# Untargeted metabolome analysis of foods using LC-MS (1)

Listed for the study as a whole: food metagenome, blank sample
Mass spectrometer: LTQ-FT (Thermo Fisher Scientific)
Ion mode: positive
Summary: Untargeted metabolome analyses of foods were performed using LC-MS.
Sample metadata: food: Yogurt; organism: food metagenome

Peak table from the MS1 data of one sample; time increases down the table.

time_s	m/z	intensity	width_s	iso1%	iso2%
2921	1379.618	1.8e5	25	-	-
2921	1447.653	1.4e5	24	-	-
2921	1447.777	1.4e5	29	-	-
2921	1447.902	1.4e5	29	-	-
2921	1206.894	1.1e5	14	-	-
2921	1073.594	1.1e5	25	-	-
2921	1072.812	1.0e5	25	256	-
2921	971.024	1.0e5	13	-	-
2921	1053.567	9.2e4	29	-	-
2921	1380.188	8.5e4	19	-	-
2921	1443.360	7.5e4	11	-	-
2921	965.604	7.5e4	51	-	-
2921	1294.368	7.1e4	19	-	-
2921	1218.006	7.1e4	14	-	-
2921	1294.704	6.7e4	12	-	-
2921	1237.309	6.0e4	7	-	-
2923	909.247	2.9e5	14	81	-
2923	1379.475	2.2e5	19	-	-
2923	1053.204	2.0e5	12	-	-
2923	908.996	1.7e5	13	-	-
2923	1211.661	1.6e5	18	242	-
2923	965.834	1.4e5	27	-	-
2923	1473.750	1.3e5	11	-	-
2923	966.235	1.2e5	17	-	-
2923	1075.147	1.1e5	17	-	-
2923	1473.951	1.0e5	11	-	-
2923	1207.792	1.0e5	21	-	-
2923	1287.026	9.8e4	34	-	-
2923	626.356	8.6e4	13	-	-
2923	910.645	8.1e4	12	-	-
2923	1075.035	8.0e4	34	-	-
2923	1217.669	7.8e4	16	-	-
2923	1473.149	6.7e4	12	-	-
2923	1294.032	6.4e4	11	-	-
2924	1207.290	3.2e5	14	-	-
2924	1207.167	3.0e5	23	-	-
2924	1073.037	2.5e5	16	97	-
2924	1053.114	2.4e5	9	-	-
2924	1207.039	2.3e5	21	89	-
2924	965.934	2.3e5	17	-	-
